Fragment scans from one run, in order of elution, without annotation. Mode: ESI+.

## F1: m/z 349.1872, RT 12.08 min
99.053,4; 142.123,4; 147.996,5; 160.134,9
168.961,4; 218.174,10; 243.944,5; 331.253,5
347.164,12; 349.183,100

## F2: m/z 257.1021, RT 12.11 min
127.150,5; 159.040,5; 199.165,4; 212.947,4
213.130,4; 239.150,8; 240.091,4; 241.246,5
255.157,4; 257.102,100

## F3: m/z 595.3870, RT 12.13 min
226.949,11; 259.071,8; 442.755,8; 525.286,17
526.286,13; 558.548,11; 577.283,8; 593.355,9
593.524,9; 595.384,100

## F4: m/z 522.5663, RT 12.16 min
135.112,8; 177.109,8; 221.135,8; 251.142,9
271.080,9; 289.018,8; 340.380,10; 369.226,8
485.934,9; 522.561,100

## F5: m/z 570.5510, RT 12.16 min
221.908,21; 246.144,20; 283.262,31; 311.296,100
312.299,58; 401.255,21; 522.559,50; 523.573,24
568.456,25; 570.546,92

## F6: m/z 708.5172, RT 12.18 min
340.718,13; 439.200,29; 440.215,14; 495.264,87
496.273,16; 551.328,62; 552.332,35; 607.386,13
663.451,100; 664.453,46

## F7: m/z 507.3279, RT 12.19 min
166.092,9; 320.193,9; 407.208,9; 437.237,16
453.272,9; 460.212,8; 491.185,8; 504.291,8
505.313,11; 507.325,100

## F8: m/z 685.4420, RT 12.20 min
221.086,1; 429.081,1; 430.089,1; 552.327,1
617.514,1; 664.454,1; 665.468,1; 682.532,1
683.433,17; 685.436,100

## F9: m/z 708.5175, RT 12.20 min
439.203,23; 440.205,13; 495.265,100; 496.268,38
551.326,44; 552.329,15; 607.383,17; 663.453,69
664.457,30; 708.510,68

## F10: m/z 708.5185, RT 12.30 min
439.203,15; 495.265,64; 496.268,22; 551.329,34
552.330,11; 607.388,12; 663.453,77; 664.455,34
665.458,7; 708.509,100

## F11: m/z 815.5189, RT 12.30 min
150.129,44; 151.121,14; 273.186,8; 286.113,8
446.771,8; 663.454,10; 685.436,8; 811.559,18
812.741,12; 815.510,100

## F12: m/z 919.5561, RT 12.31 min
255.153,9; 257.100,100; 258.104,17; 258.150,9
259.085,19; 259.152,7; 260.165,32; 261.128,16
637.489,8; 677.985,8

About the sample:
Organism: Pseudomonas
Mass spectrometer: maXis
Preparation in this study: Bacterial cultures extracted with ethyl acetate or methanol; LC-MS on a maXis qTOF.
Extract: ethyl acetate
Title: Pseudomonas Isolates HumanLung CF
